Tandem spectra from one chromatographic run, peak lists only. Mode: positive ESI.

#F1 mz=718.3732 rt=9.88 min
718.371:100.0
83.049:10.9
81.034:10.5
125.061:10.0
107.049:8.6
269.157:5.4
690.754:5.2
55.055:5.1
223.132:5.1
109.063:5.1
193.120:5.1
529.294:4.9
177.093:4.9
185.136:4.5
516.790:4.3
179.105:4.3
151.076:4.3
344.211:4.2
221.121:4.1
350.721:4.1
298.184:4.0
123.078:3.9

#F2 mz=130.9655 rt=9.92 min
84.960:100.0
130.965:40.4
73.064:37.1
114.971:11.5
57.032:6.5
115.041:5.5
86.973:5.1
102.968:3.5
102.998:3.4
84.995:2.3

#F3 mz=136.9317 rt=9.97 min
136.932:100.0
119.011:25.1
101.010:16.0
116.989:14.4
106.995:14.1
90.946:11.4
92.964:11.2
118.953:9.1
104.928:6.8
57.070:5.8
134.943:5.0
60.935:4.2
106.940:3.4
71.048:2.8

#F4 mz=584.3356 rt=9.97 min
584.333:100.0
582.092:10.2
582.471:10.2
576.819:6.6
578.644:6.0
578.548:5.3
579.819:5.2
558.065:5.2
581.878:5.1
576.424:5.1
576.304:5.0
405.886:3.8
474.000:3.0
563.378:2.9
582.574:2.5
152.839:2.2
582.206:1.6
558.143:1.5
195.101:1.5
332.179:1.3
567.423:1.1
576.103:1.0

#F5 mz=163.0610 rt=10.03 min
84.960:100.0
133.051:48.1
163.061:19.5
57.069:13.9
117.070:3.4
101.111:3.4
57.032:2.6
101.056:2.4
56.963:2.0

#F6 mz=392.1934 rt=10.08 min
392.191:100.0
348.167:38.4
55.054:37.5
263.108:31.3
199.180:26.3
89.057:26.1
259.083:25.9
233.069:24.8
189.038:18.1
376.190:17.1
347.133:16.3
145.015:15.4
209.009:9.0
321.125:8.6
100.988:7.3
370.182:7.2
304.139:7.1
352.237:5.2
204.203:2.8
55.076:2.6

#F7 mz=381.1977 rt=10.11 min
381.197:100.0
373.215:7.1
307.673:2.3
344.811:0.9

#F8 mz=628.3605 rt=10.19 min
628.361:100.0
626.164:5.7
571.611:5.0
623.681:5.0
619.034:4.9
626.646:4.9
610.097:4.9
611.163:4.9
624.229:4.9
618.107:4.9
619.978:4.9
625.486:4.8
624.990:4.8
593.649:4.8
572.487:4.8
624.081:3.4
493.001:2.5
415.251:2.4
625.888:1.8
621.583:1.8
616.850:1.8
626.330:1.8

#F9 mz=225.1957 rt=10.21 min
225.194:100.0
84.961:72.6
193.089:53.1
206.976:50.4
112.113:50.1
87.046:45.6
83.084:45.5
186.006:44.6
206.950:34.0
155.117:33.8
93.067:33.5
197.972:25.4
175.965:21.5
161.016:15.8
197.989:14.7
85.041:13.8
172.990:11.3
160.934:10.8
160.988:9.3
93.090:2.2

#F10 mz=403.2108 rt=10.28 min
403.212:100.0
395.223:5.9
262.131:1.2

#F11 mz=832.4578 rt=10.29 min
832.456:100.0
830.091:6.5
828.435:6.1
823.962:6.1
623.113:6.1
819.854:6.0
808.061:6.0
829.591:5.9
820.349:5.9
816.983:5.9
829.803:5.9
829.170:5.9
818.647:5.8
827.381:5.8
800.382:5.8
825.424:5.8
801.169:5.5
802.103:4.9
829.978:3.8
768.444:3.5
815.116:2.9
734.429:2.7

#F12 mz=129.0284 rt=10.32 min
97.003:100.0
79.012:54.1
56.942:39.6
85.013:23.0
87.004:21.2
68.981:19.0
109.024:14.7
112.036:13.6
69.018:12.9
84.959:9.8
52.937:7.3
83.009:6.6
68.932:5.4
56.957:5.1
72.938:4.6
94.986:3.0

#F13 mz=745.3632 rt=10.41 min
745.364:100.0
743.831:21.4
743.109:17.3
743.550:15.8
741.730:15.6
743.456:12.4
743.192:11.7
742.624:11.2
743.658:9.6
742.209:8.1
741.617:7.7
705.747:7.4
613.468:7.4
721.301:7.4
741.127:7.3
718.565:7.3
739.462:7.3
727.582:7.3
737.353:7.2
717.864:7.2
631.908:7.1
721.535:6.7

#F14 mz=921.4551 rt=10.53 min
919.627:100.0
919.776:94.2
918.783:75.1
919.162:73.2
919.707:59.9
919.887:59.5
919.010:53.8
912.414:41.6
917.558:39.7
830.638:38.0
919.402:37.9
914.004:37.8
915.023:37.6
884.005:37.3
908.594:37.3
914.450:36.9
691.322:36.7
910.380:36.4
873.300:36.4
872.914:36.2

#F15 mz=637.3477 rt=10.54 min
637.350:100.0
635.010:10.7
635.710:10.0
630.835:9.1
635.108:8.1
635.361:7.8
635.224:7.7
630.601:7.2
628.877:7.0
518.082:7.0
625.249:6.8
594.891:6.7
632.610:6.7
616.442:6.7
625.675:6.7
568.641:6.7
596.791:6.7
598.470:6.7
593.300:6.7
526.937:6.6
632.937:6.6
617.610:6.6

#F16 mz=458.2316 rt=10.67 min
458.230:100.0
383.185:47.7
111.039:41.5
73.028:36.5
277.098:34.1
140.081:33.9
87.043:31.3
107.047:30.2
124.080:25.9
405.202:23.0
80.945:21.9
89.057:21.8
436.212:17.8
133.084:16.7
419.221:16.5
362.752:15.4
361.170:15.0
376.205:14.3
370.173:13.7
189.042:9.9
455.895:3.8
233.066:2.9

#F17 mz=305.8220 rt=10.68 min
305.821:100.0
148.106:2.1
284.139:1.6

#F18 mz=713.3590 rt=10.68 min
713.357:100.0
706.090:14.8
711.402:14.1
711.654:14.0
711.779:11.2
711.142:10.7
668.284:7.8
667.392:7.1
711.304:7.1
703.482:7.0
488.452:7.0
675.625:6.9
709.905:6.9
700.280:6.9
683.142:6.9
706.854:6.9
703.276:6.8
710.899:6.8
708.445:6.8
459.292:6.8
692.979:6.8
698.492:6.7

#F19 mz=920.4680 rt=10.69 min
918.036:100.0
918.185:61.8
918.477:54.3
918.921:52.2
918.246:51.9
918.610:51.0
918.707:49.8
917.177:46.6
898.325:45.9
851.082:45.3
911.486:45.2
791.032:45.0
917.481:44.2
915.829:43.7
893.921:43.6
900.803:43.6
906.193:43.5
914.810:43.5
917.839:43.5
916.652:43.4
915.447:42.9
761.276:42.1

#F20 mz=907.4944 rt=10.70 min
907.506:100.0
905.784:13.1
905.908:7.6
904.011:5.9
904.598:5.0
900.797:4.2
901.790:4.0
900.243:4.0
900.647:3.9
904.524:3.9
905.605:3.8
842.900:3.8
832.706:3.8
800.588:3.8
824.849:3.8
897.825:3.7
885.199:3.7
902.690:3.7
853.179:3.7
901.740:3.7

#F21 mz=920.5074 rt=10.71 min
920.506:100.0
918.798:26.0
918.178:17.1
909.048:15.7
915.491:9.6
916.240:9.5
918.549:9.3
852.988:9.3
832.308:8.9
852.786:8.8
916.013:8.7
882.544:8.7
881.681:8.6
914.899:8.6
814.581:8.6
882.091:8.6
911.307:8.6
723.912:8.6
907.024:8.6
810.934:8.6
882.766:8.6

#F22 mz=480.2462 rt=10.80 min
480.245:100.0
233.067:25.0
89.061:21.7
370.671:21.5
228.143:17.4
173.078:16.0
458.210:14.9
145.017:11.7
73.028:11.3
87.045:10.8
189.046:8.1
436.202:7.7
177.114:7.3
397.708:5.9
233.097:4.5
277.093:4.5
163.070:3.5
189.070:2.0
130.882:1.5
459.095:1.3
177.142:0.6

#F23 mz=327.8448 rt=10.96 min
89.058:100.0
196.089:90.8
152.060:87.3
174.072:47.8
161.080:30.9
262.124:29.3
210.105:28.4
64.009:28.3
277.100:23.6
284.136:20.3
218.096:19.2
189.039:18.6
240.106:17.1
270.121:16.1
263.897:10.5
177.112:10.1
145.017:7.2
233.080:5.8
240.132:5.6
285.885:5.0
101.954:4.0

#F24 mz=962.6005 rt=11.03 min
962.602:100.0
961.098:13.1
960.207:9.0
957.407:7.1
960.738:6.7
960.460:6.6
921.578:6.3
954.681:6.2
957.223:6.2
958.992:6.2
877.572:6.1
960.774:6.1
889.551:6.1
960.970:6.1
878.913:6.1
839.269:6.0
886.993:6.0
825.352:5.3
951.436:5.2
959.967:4.8
912.626:4.7
856.916:3.9

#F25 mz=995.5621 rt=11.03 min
995.560:100.0
993.563:7.1
994.001:5.8
993.634:4.9
993.795:4.1
992.323:4.0
993.122:3.7
981.232:3.5
809.967:3.4
846.465:3.3
970.003:3.3
600.233:3.3
989.791:3.3
858.535:3.3
846.134:3.3
902.078:3.3
931.294:3.3
981.119:3.3
989.349:3.3
878.178:3.3
993.402:2.8
829.508:2.7

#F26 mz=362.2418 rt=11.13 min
362.243:100.0
352.239:97.8
352.744:78.6
343.236:59.4
353.236:53.6
343.732:45.0
195.064:30.4
110.061:29.2
188.099:26.0
100.112:22.8
227.176:20.2
326.284:19.7
253.082:17.5
210.162:15.6
343.305:14.9
335.188:13.2
294.173:11.3
334.729:9.8
308.273:9.1
270.160:8.3
268.194:8.2
271.140:8.2

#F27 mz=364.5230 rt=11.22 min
321.122:100.0
83.049:89.4
89.060:86.4
262.128:76.7
293.137:71.9
277.094:68.8
189.042:61.9
145.016:58.3
349.849:57.2
73.026:54.7
67.015:51.0
306.073:48.7
284.137:36.7
285.145:35.3
233.088:31.9
328.667:31.9
199.085:31.7
259.081:16.0
240.116:15.5
362.678:14.9
272.787:14.5

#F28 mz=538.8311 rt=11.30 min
538.831:100.0
133.087:5.3
177.112:2.4
221.140:2.4
265.165:2.3
89.060:1.9
155.097:1.7
199.125:1.2
529.315:1.1
243.150:1.0

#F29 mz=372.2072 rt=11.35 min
152.061:100.0
89.060:82.7
174.072:61.4
196.087:61.0
130.048:49.5
218.099:25.7
100.990:19.7
131.058:19.4
284.136:19.0
314.149:18.0
126.068:16.7
145.016:14.2
189.043:13.9
64.008:12.9
167.068:12.5
102.040:12.4
350.673:11.8
71.046:11.3
124.082:10.5
87.045:10.1
285.138:9.8
130.026:9.0

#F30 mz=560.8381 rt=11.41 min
560.844:100.0
133.086:4.6
89.059:3.8
221.139:2.2
177.112:2.1
265.163:1.2

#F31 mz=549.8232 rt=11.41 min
549.822:100.0
133.088:2.9
166.093:1.4
408.729:1.2
210.119:1.2
276.162:1.2
129.070:1.1
221.135:1.1

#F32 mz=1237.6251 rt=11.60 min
1237.625:100.0
1235.903:22.7
1236.018:16.1
1235.543:15.0
1157.451:11.5
1235.434:11.4
1234.718:11.3
1233.045:11.2
1166.503:11.2
1070.515:11.0
1172.292:11.0
1235.177:10.9
903.766:8.2
1040.353:6.1
1169.810:3.7
1235.360:3.3
1233.167:3.0
751.587:3.0
1233.468:2.0
1172.434:1.8
1201.624:1.7
741.953:1.7

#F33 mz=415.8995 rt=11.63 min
89.060:100.0
131.059:69.2
152.061:26.1
133.085:25.7
196.084:18.3
86.021:18.2
73.028:17.5
218.099:16.1
174.072:12.2
270.120:11.6
175.086:10.2
306.151:10.1
314.154:9.8
64.007:9.6
380.188:8.4
240.118:8.2
350.175:6.9
90.061:6.6
328.167:5.5
146.065:5.4
359.189:5.3
292.136:4.8

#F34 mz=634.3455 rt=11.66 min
634.338:100.0
604.369:34.8
604.871:14.9
632.801:6.4
632.428:3.3
624.067:3.2
630.888:3.2
631.954:3.2
629.918:3.1
632.538:2.9
588.721:2.4
371.231:2.1
447.923:2.0
80.055:1.9
610.377:1.4
630.969:0.8
237.142:0.8
632.039:0.7
632.068:0.7

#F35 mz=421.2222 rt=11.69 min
421.223:100.0
117.095:4.1
415.052:4.1
416.236:4.0
145.063:2.1
246.163:1.8
242.929:1.7
337.219:1.5
411.234:1.2
328.271:1.0
89.056:0.9
324.734:0.7
419.283:0.7
417.101:0.6
265.172:0.5

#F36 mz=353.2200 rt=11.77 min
221.139:100.0
353.218:91.9
265.167:50.1
243.157:43.9
199.126:27.6
89.057:21.6
280.172:21.0
309.189:19.9
294.868:15.2
168.109:15.1
309.853:15.0
133.089:13.4
177.109:13.3
294.845:12.8
131.068:12.1
175.099:11.2
155.095:9.2
279.838:6.4
323.865:5.4
266.171:5.1
287.180:4.9
265.769:4.4

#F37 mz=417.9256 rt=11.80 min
417.925:100.0
221.138:9.8
243.154:5.9
133.086:5.0
265.165:4.1
199.125:3.3
155.100:2.3
89.061:2.2
177.113:2.1
287.174:1.7
309.190:1.3
124.080:1.1
331.701:0.9
287.682:0.8
371.232:0.8
374.375:0.7
279.836:0.6
200.127:0.6

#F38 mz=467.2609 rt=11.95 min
447.277:100.0
461.953:32.8
447.941:29.1
460.927:14.0
133.085:12.6
438.267:12.5
448.400:10.4
320.183:7.2
115.077:6.7
330.179:6.4
191.106:6.4
344.212:5.9
446.834:5.7
199.121:5.2

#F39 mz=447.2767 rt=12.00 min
447.275:100.0
243.154:9.6
265.165:7.7
221.139:7.4
133.086:4.4
199.127:2.4
331.204:2.3
287.180:2.2
309.187:1.7
89.058:1.7
309.699:1.6
222.139:1.6
124.081:1.5
294.850:1.4
177.112:1.3
102.068:1.3
353.218:1.2
375.230:0.9
244.157:0.9
142.014:0.8
155.101:0.8
117.087:0.7

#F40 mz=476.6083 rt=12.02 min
265.164:100.0
221.139:82.1
353.214:77.6
89.058:62.1
177.112:41.6
243.151:38.1
235.117:25.6
470.278:24.2
133.086:23.4
199.126:21.4
411.913:21.4
111.045:20.6
461.951:19.3
219.127:18.4
243.117:16.7
397.426:12.5
276.154:11.3
397.241:9.8
419.757:9.2
265.136:9.0
445.915:9.0
87.045:8.1

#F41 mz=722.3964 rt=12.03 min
722.393:100.0
692.423:18.8
692.920:14.6
720.174:3.6
718.786:3.6
692.859:3.4
701.213:3.3
710.897:3.3
595.774:3.2
708.941:2.9
674.805:2.6
713.949:2.1
151.072:2.1
627.280:1.9
717.879:1.3
693.434:1.2
97.105:1.0
692.760:0.9
720.228:0.9
629.608:0.9
195.121:0.9
415.247:0.8

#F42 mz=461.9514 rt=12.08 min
461.951:100.0
221.141:6.1
309.188:2.7
177.113:2.6
265.169:2.5
243.155:2.4
287.179:2.0
133.085:2.0
146.095:1.7
353.213:1.7
375.228:1.6
199.124:1.2
155.094:1.2
447.790:1.1
397.242:1.0
375.733:1.0
89.059:0.8
459.274:0.7
309.691:0.7
87.046:0.6
214.847:0.6
411.924:0.6

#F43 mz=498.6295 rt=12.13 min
89.061:100.0
177.110:56.9
331.195:56.8
463.270:51.1
243.158:40.3
469.279:40.2
276.159:37.8
281.167:37.7
254.142:36.9
188.103:36.8
133.088:36.1
210.115:33.6
221.138:31.0
386.219:29.5
316.851:28.2
144.078:25.2
87.044:22.2
90.060:22.0

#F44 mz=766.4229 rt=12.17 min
766.419:100.0
736.448:25.9
736.948:14.6
764.810:3.8
747.128:3.4
714.820:3.3
755.699:3.3
748.320:3.3
754.403:2.7
133.090:2.6
692.423:2.3
735.007:2.2
732.697:2.2
736.595:1.7
651.455:1.5
520.293:1.4
117.089:1.4
401.234:1.3
647.906:1.2
751.470:1.0
737.445:0.9
558.399:0.9

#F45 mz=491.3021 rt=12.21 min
491.303:100.0
243.153:4.8
221.140:4.3
265.167:3.3
309.191:2.3
287.181:2.2
199.128:1.9
177.112:1.7
133.086:1.6
353.223:1.4
89.061:1.1
287.685:1.0
124.078:1.0
419.257:0.9
397.246:0.8
461.950:0.6
323.871:0.5
331.203:0.5

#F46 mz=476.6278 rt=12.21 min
265.163:100.0
133.086:96.0
221.141:88.1
243.152:80.0
287.177:63.2
199.127:59.9
376.048:39.1
331.211:33.9
279.833:32.3
177.114:30.0
397.749:29.3
73.028:29.2
155.100:24.7
351.199:21.9
288.176:20.8
222.139:18.5
309.187:17.2
436.038:14.6
265.758:13.1

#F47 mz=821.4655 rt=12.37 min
821.461:100.0
133.086:1.8
791.456:1.4
224.115:1.3
309.192:1.3
791.976:0.9
67.012:0.9
273.161:0.8
810.976:0.7
592.334:0.7

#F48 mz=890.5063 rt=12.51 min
890.510:100.0
888.667:0.7
859.004:0.6
887.368:0.6
886.184:0.6
819.197:0.6

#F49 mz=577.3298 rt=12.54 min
577.329:100.0
89.060:2.6
321.836:2.1
133.083:1.8
117.093:0.9
397.244:0.8
548.291:0.7

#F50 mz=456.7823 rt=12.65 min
456.783:100.0
265.166:9.2
221.141:5.8
89.061:5.5
177.115:3.4
155.099:2.8
133.084:2.6
168.108:2.6
309.193:2.5
353.227:2.3
243.157:2.1
199.126:2.1
323.863:1.9
87.044:1.9
367.891:1.4
236.155:1.2
338.889:1.2
371.228:1.2
412.261:1.2
445.776:1.1
294.854:1.1
409.064:1.0

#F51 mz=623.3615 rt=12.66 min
623.361:100.0
89.060:1.5
235.793:1.3
221.116:1.2
323.846:1.2
133.083:1.0
258.283:0.9
596.326:0.8
579.320:0.8
593.706:0.7
572.314:0.6
199.111:0.5
617.680:0.5
265.268:0.5

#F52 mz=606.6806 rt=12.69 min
606.680:100.0
601.598:3.2
598.319:3.1
177.114:3.0
219.121:2.4
134.090:1.2
89.061:1.1
587.015:1.0
222.135:0.5
117.087:0.5

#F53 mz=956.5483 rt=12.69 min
956.549:100.0
956.064:1.7

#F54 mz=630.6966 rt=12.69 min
89.060:100.0
133.086:79.0
628.927:64.3
221.140:60.2
257.814:55.7
316.855:55.2
199.125:52.1
210.117:48.0
626.575:42.3

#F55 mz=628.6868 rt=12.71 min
628.686:100.0
608.707:16.1
609.034:8.1
574.723:3.6
593.702:3.6
485.290:2.8
583.677:2.3
447.274:2.2
564.343:2.2
105.070:1.9
614.539:1.8
609.374:1.4
175.098:1.3

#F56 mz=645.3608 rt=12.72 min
645.369:100.0
639.031:2.9
624.719:2.2
221.102:1.7
635.607:1.7
641.128:1.7
634.385:1.5
630.025:1.1
386.227:0.9
211.115:0.9
221.137:0.8
243.126:0.8
643.784:0.8
639.385:0.7
638.034:0.7
608.713:0.6
201.112:0.5
619.436:0.5

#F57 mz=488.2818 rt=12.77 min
488.282:100.0
277.813:5.2
484.287:4.8
221.139:4.1
243.151:4.1
199.127:3.6
296.145:2.9
483.303:2.9
473.776:2.8
484.549:2.7
263.140:2.4
309.161:2.2
476.385:2.1
483.062:1.8
177.114:1.7
287.177:1.6
133.088:1.6
146.098:1.6
380.881:1.4
152.072:1.3
459.275:1.3
188.102:1.2

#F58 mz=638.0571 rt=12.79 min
638.057:100.0
177.113:2.7
131.071:2.1
265.163:2.0
89.058:1.8
199.123:1.6
133.087:1.3
309.192:1.2
573.350:1.2
221.141:1.1
426.930:1.1
266.169:1.0
298.166:0.9
485.298:0.8
463.282:0.8
583.272:0.8
87.045:0.7
375.229:0.7
632.382:0.7
162.118:0.7
91.078:0.6
353.222:0.6

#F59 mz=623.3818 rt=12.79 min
623.382:100.0
133.089:2.6
221.139:1.4
617.373:1.4
529.324:1.4
485.295:1.3
155.100:1.1
551.331:1.0
243.149:1.0
177.111:0.9
265.164:0.8
397.246:0.8
594.015:0.7
102.069:0.7
441.280:0.7
419.260:0.7
533.461:0.6
294.853:0.6
179.130:0.6

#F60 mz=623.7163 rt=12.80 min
623.718:100.0
133.087:5.0
89.061:4.1
221.140:3.9
177.112:3.5
618.051:1.9
353.221:1.9
102.067:1.7
265.171:1.5
309.196:1.5
161.120:1.4
617.409:1.4
463.291:1.2
503.312:1.2
441.775:1.1
375.230:1.1
485.302:1.1
441.270:1.1
573.852:1.0
573.352:0.9
604.857:0.7
243.158:0.7

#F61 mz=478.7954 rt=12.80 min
478.796:100.0
265.165:6.8
353.222:6.0
243.153:4.2
221.140:3.8
89.059:3.1
375.228:3.0
309.192:2.6
323.866:2.3
364.226:1.8
177.111:1.6
199.130:1.6
73.067:1.5
468.044:1.5
411.915:1.5
459.284:1.5
133.085:1.5
398.252:1.3
280.176:1.3
467.795:1.3
457.253:1.2
131.074:1.2

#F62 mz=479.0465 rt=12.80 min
479.047:100.0
309.193:6.0
243.153:5.8
221.140:4.8
89.060:4.3
199.126:4.3
177.111:3.9
287.182:3.3
323.868:2.9
353.220:2.7
265.168:2.4
338.876:2.0
459.283:1.8
102.068:1.4
118.096:1.4
133.088:1.3
220.132:1.3
441.533:1.3
155.096:1.2
190.122:1.0
222.146:0.9
265.830:0.9

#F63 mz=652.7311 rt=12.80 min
652.733:100.0
89.061:3.7
133.088:3.2
243.151:2.3
177.113:1.8
221.130:1.5
117.091:1.3
80.056:1.2
529.318:1.2
168.107:1.2
287.183:1.2
507.808:1.1
73.027:1.0
232.133:0.9
463.279:0.9
426.936:0.8
463.791:0.8
236.151:0.7
441.269:0.7
617.372:0.7
199.123:0.7
124.083:0.7

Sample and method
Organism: Mus musculus
Mass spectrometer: 6545 Q-TOF LC/MS
Study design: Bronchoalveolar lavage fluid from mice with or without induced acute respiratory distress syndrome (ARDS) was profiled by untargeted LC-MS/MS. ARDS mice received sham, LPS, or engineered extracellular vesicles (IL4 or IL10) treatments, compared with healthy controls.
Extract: chloroform-methanol-water (1:3:1)
Health: ARDS
Treatment: ARDS, engineered EVs (IL4)
Material: bronchoalveolar lavage fluid
Latitude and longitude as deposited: 40.00 N, 83.02 W
Project: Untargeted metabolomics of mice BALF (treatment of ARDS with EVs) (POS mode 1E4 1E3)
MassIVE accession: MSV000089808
